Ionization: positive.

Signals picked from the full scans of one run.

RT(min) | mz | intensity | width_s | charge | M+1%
1.36 | 125.970 | 1.3e1 | 23 | - | -
1.38 | 128.037 | 9.1e0 | 8 | - | -
1.38 | 271.977 | 6.4e0 | 6 | - | -
1.39 | 495.987 | 1.8e1 | 8 | - | -
1.39 | 243.976 | 9.1e0 | 8 | - | -
1.45 | 281.061 | 1.7e1 | 7 | - | -
1.45 | 114.962 | 1.6e1 | 10 | - | -
1.50 | 133.063 | 1.2e1 | 5 | - | -
1.51 | 718.035 | 1.7e1 | 5 | - | -
1.51 | 458.013 | 1.5e1 | 6 | - | -
1.51 | 674.064 | 1.2e1 | 5 | - | -
1.51 | 144.967 | 9.1e0 | 12 | - | -
1.55 | 298.866 | 6.1e0 | 7 | - | -
1.56 | 157.976 | 1.3e1 | 9 | - | -
1.58 | 392.025 | 1.7e1 | 6 | - | -
1.58 | 110.978 | 7.1e0 | 10 | - | -
1.60 | 332.150 | 1.5e1 | 6 | - | -
1.60 | 153.133 | 6.1e0 | 8 | - | -
1.63 | 234.031 | 1.9e1 | 9 | - | -
1.63 | 270.982 | 7.1e0 | 9 | - | -
1.63 | 124.961 | 5.1e0 | 13 | - | -
1.65 | 114.964 | 1.9e1 | 6 | - | -
1.65 | 109.973 | 6.2e0 | 4 | - | -
1.67 | 116.071 | 8.1e0 | 9 | - | -
1.70 | 100.976 | 5.5e0 | 8 | - | -
1.72 | 140.957 | 1.4e1 | 11 | - | -
1.72 | 100.016 | 5.1e0 | 6 | - | -
1.73 | 128.957 | 1.6e1 | 5 | - | -
1.73 | 103.968 | 1.1e1 | 6 | - | -
1.73 | 104.108 | 8.1e0 | 7 | - | -
1.75 | 126.972 | 1.0e1 | 5 | - | -
1.75 | 155.008 | 5.1e0 | 6 | - | -
1.77 | 281.062 | 1.7e1 | 8 | - | -
1.77 | 175.123 | 1.1e1 | 6 | - | -
1.79 | 129.022 | 3.0e0 | 7 | - | -
1.80 | 178.994 | 1.0e1 | 5 | - | -
1.82 | 157.976 | 1.7e1 | 6 | - | -
1.84 | 510.111 | 1.7e1 | 17 | - | -
1.87 | 223.075 | 1.1e1 | 7 | - | -
1.87 | 299.088 | 1.0e1 | 8 | - | -
1.89 | 116.075 | 8.1e0 | 10 | - | -
1.90 | 119.965 | 8.1e0 | 7 | - | -
1.92 | 182.970 | 1.8e1 | 5 | - | -
1.92 | 298.098 | 1.2e1 | 5 | - | -
1.94 | 201.982 | 7.1e0 | 6 | - | -
1.94 | 133.064 | 6.1e0 | 10 | - | -
1.96 | 343.095 | 1.8e1 | 7 | - | -
1.96 | 146.959 | 1.1e1 | 11 | - | -
1.97 | 437.766 | 4.1e0 | 7 | - | -
2.01 | 281.055 | 1.6e1 | 8 | - | -
2.01 | 108.962 | 1.0e1 | 8 | - | -
2.02 | 161.977 | 8.1e0 | 16 | - | -
2.06 | 175.120 | 9.1e0 | 9 | - | -
2.06 | 382.085 | 8.1e0 | 9 | - | -
2.06 | 196.003 | 3.0e0 | 5 | - | -
2.09 | 155.973 | 8.9e0 | 7 | - | -
2.09 | 117.935 | 7.1e0 | 11 | - | -
2.09 | 116.953 | 4.1e0 | 5 | - | -
2.11 | 128.959 | 1.4e1 | 17 | - | -
2.11 | 380.847 | 7.1e0 | 9 | - | -
2.11 | 263.087 | 5.1e0 | 9 | - | -
2.14 | 424.116 | 7.1e0 | 8 | - | -
2.14 | 118.967 | 6.1e0 | 12 | - | -
2.14 | 631.237 | 5.1e0 | 10 | - | -
2.16 | 223.993 | 9.8e0 | 8 | - | -
2.19 | 127.043 | 1.2e1 | 5 | - | -
2.19 | 221.093 | 9.1e0 | 6 | - | -
2.21 | 102.965 | 6.2e0 | 14 | - | -
2.23 | 109.971 | 1.2e1 | 4 | - | -
2.23 | 108.965 | 8.1e0 | 8 | - | -
2.24 | 128.956 | 1.6e1 | 14 | - | -
2.24 | 146.961 | 9.8e0 | 11 | - | -
2.28 | 130.969 | 1.3e1 | 9 | - | -
2.28 | 144.970 | 1.1e1 | 7 | - | -
2.28 | 196.070 | 9.1e0 | 8 | - | -
2.28 | 179.074 | 7.1e0 | 12 | - | -
2.28 | 153.959 | 5.8e0 | 9 | - | -
2.30 | 130.055 | 1.6e1 | 8 | - | -
2.30 | 153.129 | 9.1e0 | 7 | - | -
2.30 | 113.943 | 8.1e0 | 6 | - | -
2.31 | 102.512 | 5.1e0 | 24 | - | -
2.33 | 308.103 | 1.7e1 | 7 | - | -
2.33 | 124.961 | 1.2e1 | 8 | - | -
2.33 | 110.980 | 7.8e0 | 6 | - | -
2.36 | 129.040 | 1.3e1 | 5 | - | -
2.38 | 159.973 | 9.1e0 | 4 | - | -
2.38 | 127.973 | 5.1e0 | 9 | - | -
2.40 | 128.953 | 1.4e1 | 8 | - | -
2.40 | 118.965 | 6.6e0 | 9 | - | -
2.41 | 267.911 | 1.1e1 | 11 | - | -
2.41 | 613.208 | 8.1e0 | 8 | - | -
2.45 | 355.065 | 1.5e1 | 8 | - | -
2.45 | 120.047 | 6.9e0 | 8 | - | -
2.45 | 295.904 | 5.1e0 | 11 | - | -
2.47 | 143.039 | 1.9e1 | 6 | - | -
2.47 | 158.006 | 1.0e1 | 11 | - | -
2.47 | 382.852 | 8.1e0 | 8 | - | -
2.47 | 250.870 | 5.1e0 | 6 | - | -
2.48 | 159.968 | 7.1e0 | 10 | - | -
2.50 | 103.968 | 1.1e1 | 37 | - | -
2.50 | 196.069 | 6.1e0 | 10 | - | -
2.50 | 285.920 | 5.1e0 | 7 | - | -
2.52 | 147.951 | 1.4e1 | 9 | - | -
2.52 | 178.996 | 1.2e1 | 17 | - | -
2.53 | 153.964 | 1.1e1 | 13 | - | -
2.53 | 102.959 | 5.1e0 | 7 | - | -
2.55 | 196.001 | 6.1e0 | 12 | - | -
2.57 | 301.870 | 6.1e0 | 8 | - | -
2.58 | 135.971 | 1.8e1 | 10 | - | -
2.58 | 236.949 | 1.4e1 | 5 | - | -
2.58 | 267.907 | 1.3e1 | 21 | - | -
2.60 | 265.885 | 1.1e1 | 8 | - | -
2.60 | 185.935 | 7.1e0 | 6 | - | -
2.64 | 145.054 | 1.4e1 | 19 | - | -
2.64 | 201.974 | 9.4e0 | 5 | - | -
2.64 | 171.153 | 7.0e0 | 9 | - | -
2.65 | 298.868 | 8.1e0 | 9 | - | -
2.65 | 211.436 | 6.1e0 | 12 | - | -
2.67 | 281.061 | 1.2e1 | 9 | - | -
2.67 | 103.963 | 3.0e0 | 8 | - | -
2.70 | 126.970 | 1.4e1 | 9 | - | -
2.72 | 383.855 | 6.1e0 | 8 | - | -
2.74 | 415.130 | 1.9e1 | 7 | - | -
2.74 | 108.517 | 7.1e0 | 14 | - | -
2.75 | 110.980 | 1.1e1 | 13 | - | -
2.75 | 109.515 | 6.1e0 | 6 | - | -
2.75 | 155.011 | 5.9e0 | 6 | - | -
2.77 | 144.967 | 8.2e0 | 5 | - | -
2.79 | 161.976 | 9.1e0 | 13 | - | -
2.79 | 153.962 | 7.1e0 | 12 | - | -
2.79 | 196.001 | 4.1e0 | 6 | - | -
2.81 | 114.973 | 1.6e1 | 15 | - | -
2.81 | 100.962 | 1.3e1 | 18 | - | -
2.81 | 102.510 | 6.7e0 | 11 | - | -
2.81 | 211.434 | 6.1e0 | 8 | - | -
2.82 | 147.082 | 5.1e0 | 9 | - | -
2.84 | 130.970 | 1.8e1 | 28 | - | -
2.86 | 109.972 | 9.1e0 | 13 | - | -
2.87 | 158.004 | 1.3e1 | 9 | - | -
2.91 | 128.958 | 1.4e1 | 7 | - | -
2.91 | 307.092 | 1.3e1 | 12 | - | -
2.91 | 281.057 | 1.0e1 | 6 | - | -
2.91 | 128.038 | 6.1e0 | 8 | - | -
2.92 | 153.136 | 6.1e0 | 5 | - | -
2.94 | 124.963 | 8.6e0 | 17 | - | -
2.94 | 181.928 | 5.1e0 | 7 | - | -
2.94 | 127.042 | 5.1e0 | 12 | - | -
2.96 | 159.972 | 1.4e1 | 6 | - | -
2.98 | 142.966 | 1.4e1 | 9 | - | -
2.98 | 153.965 | 9.1e0 | 9 | - | -
2.98 | 443.785 | 6.1e0 | 6 | - | -
2.99 | 128.953 | 1.2e1 | 11 | - | -
2.99 | 111.022 | 1.0e1 | 14 | - | -
3.03 | 178.997 | 1.5e1 | 20 | - | -
3.03 | 299.102 | 1.3e1 | 6 | - | -
3.04 | 307.082 | 1.0e1 | 9 | - | -
3.04 | 161.973 | 7.1e0 | 7 | - | -
3.08 | 267.905 | 1.7e1 | 7 | - | -
3.08 | 341.824 | 5.1e0 | 10 | - | -
3.09 | 313.917 | 1.0e1 | 9 | - | -
3.09 | 111.018 | 7.1e0 | 10 | - | -
3.11 | 146.065 | 1.4e1 | 20 | - | -
3.11 | 127.045 | 1.0e1 | 8 | - | -
3.15 | 135.974 | 1.2e1 | 10 | - | -
3.15 | 155.975 | 9.1e0 | 8 | - | -
3.16 | 289.849 | 6.1e0 | 8 | - | -
3.16 | 385.853 | 5.1e0 | 10 | - | -
3.18 | 156.969 | 8.1e0 | 18 | - | -
3.20 | 100.959 | 1.1e1 | 12 | - | -
3.21 | 108.965 | 1.5e1 | 31 | - | -
3.21 | 439.770 | 6.1e0 | 12 | - | -
3.23 | 113.943 | 9.1e0 | 7 | - | -
3.23 | 108.521 | 8.1e0 | 20 | - | -
3.23 | 124.960 | 5.1e0 | 7 | - | -
3.23 | 110.955 | 4.1e0 | 6 | - | -
3.25 | 145.052 | 1.5e1 | 7 | - | -
3.25 | 158.012 | 9.1e0 | 12 | - | -
3.25 | 243.892 | 8.1e0 | 8 | - | -
3.26 | 380.856 | 1.2e1 | 10 | - | -
3.26 | 126.975 | 8.1e0 | 6 | - | -
3.26 | 155.011 | 5.1e0 | 8 | - | -
3.28 | 109.974 | 8.6e0 | 19 | - | -
3.28 | 288.850 | 5.1e0 | 9 | - | -
3.30 | 267.906 | 1.2e1 | 5 | - | -
3.30 | 187.933 | 9.1e0 | 6 | - | -
3.30 | 185.997 | 8.1e0 | 8 | - | -
3.32 | 102.012 | 5.3e0 | 9 | - | -
3.33 | 220.442 | 6.1e0 | 13 | - | -
3.35 | 118.966 | 9.1e0 | 7 | - | -
3.37 | 165.983 | 6.1e0 | 7 | - | -
3.38 | 187.927 | 8.1e0 | 9 | - | -
3.38 | 185.932 | 7.1e0 | 9 | - | -
3.40 | 110.980 | 1.1e1 | 9 | - | -
3.42 | 183.932 | 8.1e0 | 6 | - | -
3.42 | 126.976 | 7.7e0 | 7 | - | -
3.42 | 124.964 | 7.1e0 | 8 | - | -
3.43 | 153.130 | 7.1e0 | 15 | - | -
3.49 | 144.965 | 7.2e0 | 11 | - | -
3.49 | 293.881 | 6.1e0 | 4 | - | -
3.50 | 108.517 | 1.0e1 | 7 | - | -
3.54 | 135.977 | 1.8e1 | 35 | - | -
3.54 | 184.931 | 9.1e0 | 20 | - | -
3.55 | 153.137 | 4.1e0 | 9 | - | -
3.57 | 178.996 | 1.5e1 | 12 | - | -
3.57 | 188.984 | 8.5e0 | 9 | - | -
3.57 | 253.865 | 6.7e0 | 12 | - | -
3.57 | 146.071 | 5.1e0 | 7 | - | -
3.59 | 149.936 | 8.1e0 | 9 | - | -
3.59 | 146.066 | 8.1e0 | 7 | - | -
3.59 | 961.349 | 5.1e0 | 10 | - | -
3.60 | 118.965 | 8.1e0 | 9 | - | -
3.60 | 410.786 | 3.0e0 | 8 | - | -
3.60 | 101.113 | 3.0e0 | 9 | - | -
3.62 | 187.925 | 6.1e0 | 8 | - | -
3.62 | 383.847 | 6.1e0 | 9 | - | -
3.64 | 128.954 | 1.8e1 | 24 | - | -
3.66 | 386.855 | 1.1e1 | 8 | - | -
3.66 | 158.009 | 1.1e1 | 18 | - | -
3.67 | 108.967 | 1.8e1 | 14 | - | -
3.67 | 185.931 | 1.3e1 | 8 | - | -
3.67 | 109.971 | 1.2e1 | 23 | - | -
3.67 | 156.978 | 1.0e1 | 7 | - | -
3.67 | 298.866 | 9.1e0 | 8 | - | -
3.67 | 102.009 | 6.1e0 | 7 | - | -
3.69 | 130.970 | 1.6e1 | 12 | - | -
3.71 | 147.955 | 1.2e1 | 17 | - | -
3.79 | 498.011 | 1.6e1 | 5 | - | -
3.79 | 393.151 | 1.4e1 | 5 | - | -
3.83 | 145.935 | 1.9e1 | 6 | - | -
3.83 | 130.971 | 1.4e1 | 9 | - | -
3.83 | 128.037 | 1.0e1 | 10 | - | -
3.83 | 109.518 | 5.1e0 | 24 | - | -
3.84 | 159.969 | 1.2e1 | 22 | - | -
3.86 | 114.975 | 1.4e1 | 6 | - | -
3.86 | 110.978 | 1.2e1 | 10 | - | -
3.88 | 153.966 | 9.1e0 | 12 | - | -
3.89 | 297.090 | 1.9e1 | 32 | - | -
3.89 | 128.959 | 1.0e1 | 5 | - | -
3.93 | 112.957 | 7.1e0 | 9 | - | -
3.95 | 742.235 | 1.5e1 | 10 | - | -
3.95 | 112.021 | 9.1e0 | 7 | - | -
3.96 | 754.056 | 7.1e0 | 9 | - | -
3.98 | 100.961 | 1.8e1 | 30 | - | -
4.01 | 252.867 | 7.1e0 | 9 | - | -
4.06 | 383.848 | 1.1e1 | 8 | - | -
4.08 | 386.139 | 9.1e0 | 8 | - | -
4.08 | 118.966 | 9.1e0 | 5 | - | -
4.10 | 297.089 | 1.5e1 | 9 | - | -
4.12 | 298.865 | 1.5e1 | 12 | - | -
4.12 | 187.932 | 1.3e1 | 9 | - | -
4.12 | 124.961 | 1.2e1 | 16 | - | -
4.12 | 112.018 | 9.1e0 | 15 | - | -
4.12 | 103.964 | 7.1e0 | 10 | - | -
4.13 | 147.952 | 1.6e1 | 9 | - | -
4.15 | 161.970 | 6.8e0 | 5 | - | -
4.17 | 124.966 | 9.1e0 | 11 | - | -
4.18 | 797.170 | 7.1e0 | 6 | - | -
4.20 | 127.040 | 1.1e1 | 8 | - | -
4.20 | 179.074 | 5.1e0 | 10 | - | -
4.22 | 300.875 | 1.1e1 | 9 | - | -
4.25 | 153.139 | 7.1e0 | 8 | - | -
4.27 | 129.060 | 1.4e1 | 4 | - | -
4.27 | 195.921 | 1.0e1 | 14 | - | -
4.30 | 126.973 | 1.6e1 | 17 | - | -
4.30 | 178.995 | 1.4e1 | 8 | - | -
4.30 | 611.178 | 1.1e1 | 5 | - | -
4.34 | 144.969 | 1.1e1 | 23 | - | -
4.34 | 313.914 | 1.0e1 | 11 | - | -
4.34 | 185.997 | 1.0e1 | 9 | - | -
4.34 | 272.873 | 1.0e1 | 11 | - | -
4.34 | 211.438 | 7.1e0 | 16 | - | -
4.35 | 153.962 | 1.4e1 | 8 | - | -
4.35 | 109.515 | 6.1e0 | 6 | - | -
4.37 | 130.968 | 1.3e1 | 23 | - | -
4.37 | 158.007 | 1.2e1 | 15 | - | -
4.37 | 161.975 | 1.1e1 | 8 | - | -
4.37 | 245.890 | 3.0e0 | 6 | - | -
4.39 | 100.958 | 9.8e0 | 7 | - | -
4.40 | 250.871 | 9.1e0 | 13 | - | -
4.40 | 102.013 | 8.1e0 | 8 | - | -
4.42 | 185.934 | 8.1e0 | 9 | - | -
4.42 | 102.101 | 4.1e0 | 6 | - | -
4.44 | 112.964 | 1.5e1 | 5 | - | -
4.44 | 179.073 | 8.1e0 | 7 | - | -
4.44 | 293.896 | 7.1e0 | 10 | - | -
4.46 | 142.994 | 1.6e1 | 11 | - | -
4.46 | 156.968 | 8.6e0 | 6 | - | -
4.46 | 308.893 | 5.1e0 | 5 | - | -
4.47 | 126.976 | 1.2e1 | 14 | - | -
4.49 | 109.517 | 6.1e0 | 10 | - | -
4.51 | 146.068 | 1.0e1 | 6 | - | -
4.54 | 112.962 | 1.0e1 | 4 | - | -
4.56 | 100.964 | 1.7e1 | 6 | - | -
4.56 | 187.931 | 1.3e1 | 8 | - | -
4.57 | 302.869 | 1.0e1 | 9 | - | -
4.57 | 102.510 | 1.0e1 | 33 | - | -
4.61 | 126.969 | 1.2e1 | 3 | - | -
4.63 | 161.977 | 1.1e1 | 12 | - | -
4.66 | 100.960 | 1.3e1 | 10 | - | -
4.66 | 118.967 | 1.0e1 | 6 | - | -
4.68 | 124.962 | 1.5e1 | 27 | - | -
4.73 | 130.064 | 1.4e1 | 5 | - | -
4.73 | 103.965 | 9.0e0 | 17 | - | -
4.74 | 187.933 | 1.7e1 | 4 | - | -
4.74 | 126.973 | 1.1e1 | 11 | - | -
4.74 | 185.927 | 9.5e0 | 9 | - | -
4.74 | 112.018 | 9.1e0 | 13 | - | -
4.76 | 178.996 | 1.8e1 | 46 | - | -
4.76 | 235.186 | 9.1e0 | 7 | - | -
4.76 | 127.044 | 5.1e0 | 8 | - | -
4.78 | 119.961 | 1.8e1 | 38 | - | -
4.78 | 449.791 | 3.0e0 | 7 | - | -
4.80 | 128.954 | 1.7e1 | 4 | - | -
4.80 | 110.980 | 9.1e0 | 12 | - | -
4.81 | 185.992 | 1.1e1 | 6 | - | -
4.88 | 327.080 | 1.7e1 | 7 | - | -
4.90 | 179.075 | 1.6e1 | 14 | - | -
4.90 | 223.069 | 1.5e1 | 11 | - | -
4.90 | 118.968 | 1.2e1 | 10 | - | -
4.90 | 171.980 | 9.1e0 | 9 | - | -
4.93 | 119.964 | 1.5e1 | 6 | - | -
4.93 | 147.956 | 1.2e1 | 7 | - | -
4.97 | 108.521 | 8.1e0 | 10 | - | -
4.98 | 112.018 | 9.1e0 | 8 | - | -
5.02 | 153.966 | 1.3e1 | 14 | - | -
5.05 | 239.910 | 6.3e0 | 6 | - | -
5.07 | 313.915 | 1.0e1 | 13 | - | -
5.07 | 287.854 | 7.1e0 | 6 | - | -
5.07 | 101.243 | 5.1e0 | 10 | - | -
5.08 | 158.006 | 1.4e1 | 11 | - | -
5.10 | 141.994 | 1.2e1 | 7 | - | -
5.10 | 147.960 | 1.0e1 | 5 | - | -
5.10 | 159.968 | 8.4e0 | 9 | - | -
5.10 | 146.069 | 5.1e0 | 6 | - | -
5.10 | 221.093 | 4.1e0 | 9 | - | -
5.14 | 144.974 | 1.0e1 | 9 | - | -
5.14 | 187.992 | 8.1e0 | 4 | - | -
5.14 | 236.951 | 8.1e0 | 4 | - | -
5.14 | 137.064 | 3.0e0 | 12 | - | -
5.17 | 146.962 | 9.1e0 | 8 | - | -
5.19 | 223.992 | 9.6e0 | 13 | - | -
5.20 | 231.983 | 9.5e0 | 7 | - | -
5.20 | 111.521 | 5.1e0 | 7 | - | -
5.20 | 160.088 | 4.7e0 | 9 | - | -
5.22 | 109.515 | 8.1e0 | 8 | - | -
5.24 | 126.973 | 1.0e1 | 26 | - | -
5.24 | 306.900 | 7.1e0 | 6 | - | -
5.24 | 245.888 | 6.1e0 | 9 | - | -
5.24 | 244.898 | 4.1e0 | 9 | - | -
5.25 | 102.510 | 1.3e1 | 15 | - | -
5.25 | 183.927 | 7.1e0 | 9 | - | -
5.25 | 211.936 | 6.1e0 | 9 | - | -
5.25 | 377.847 | 5.6e0 | 6 | - | -
5.27 | 524.023 | 1.0e1 | 4 | - | -
5.27 | 102.098 | 6.1e0 | 6 | - | -
5.29 | 158.006 | 1.5e1 | 16 | - | -
5.29 | 397.033 | 1.4e1 | 7 | - | -
5.29 | 119.967 | 1.2e1 | 6 | - | -
5.29 | 443.770 | 6.1e0 | 6 | - | -
5.31 | 116.971 | 1.6e1 | 11 | - | -
5.31 | 159.973 | 8.1e0 | 6 | - | -
5.31 | 448.119 | 5.1e0 | 6 | - | -
5.32 | 300.872 | 1.7e1 | 14 | - | -
5.32 | 130.972 | 1.7e1 | 8 | - | -
5.34 | 281.057 | 1.1e1 | 8 | - | -
5.34 | 156.972 | 1.1e1 | 9 | - | -
5.36 | 298.873 | 1.2e1 | 5 | - | -
5.36 | 147.955 | 1.1e1 | 8 | - | -
5.37 | 185.930 | 1.3e1 | 11 | - | -
5.37 | 116.974 | 1.1e1 | 10 | - | -
5.39 | 100.965 | 1.7e1 | 14 | - | -
5.39 | 108.518 | 1.1e1 | 30 | - | -
5.39 | 185.992 | 1.0e1 | 10 | - | -
5.41 | 692.114 | 1.6e1 | 4 | - | -
5.41 | 391.295 | 1.0e1 | 17 | - | -
5.41 | 128.031 | 8.1e0 | 9 | - | -
5.41 | 146.067 | 7.1e0 | 6 | - | -
5.42 | 439.767 | 6.1e0 | 14 | - | -
5.42 | 211.436 | 6.1e0 | 9 | - | -
5.44 | 112.016 | 1.7e1 | 6 | - | -
5.44 | 299.094 | 4.1e0 | 8 | - | -
5.46 | 304.870 | 1.4e1 | 6 | - | -
5.46 | 146.962 | 8.1e0 | 8 | - | -
5.46 | 196.000 | 6.1e0 | 9 | - | -
5.46 | 223.065 | 6.1e0 | 5 | - | -
5.46 | 128.037 | 5.1e0 | 9 | - | -
5.48 | 118.963 | 9.5e0 | 12 | - | -
5.48 | 329.821 | 6.4e0 | 6 | - | -
5.49 | 155.010 | 6.1e0 | 7 | - | -
5.51 | 163.970 | 7.1e0 | 4 | - | -
5.51 | 296.880 | 5.1e0 | 8 | - | -
5.53 | 109.972 | 1.8e1 | 24 | - | -
5.54 | 114.975 | 1.8e1 | 4 | - | -
5.56 | 142.973 | 1.4e1 | 9 | - | -
5.58 | 124.964 | 1.5e1 | 19 | - | -
5.59 | 302.865 | 1.2e1 | 9 | - | -
5.59 | 161.978 | 1.0e1 | 15 | - | -
5.61 | 223.996 | 8.1e0 | 9 | - | -
5.61 | 261.865 | 7.7e0 | 7 | - | -
5.61 | 291.903 | 6.1e0 | 8 | - | -
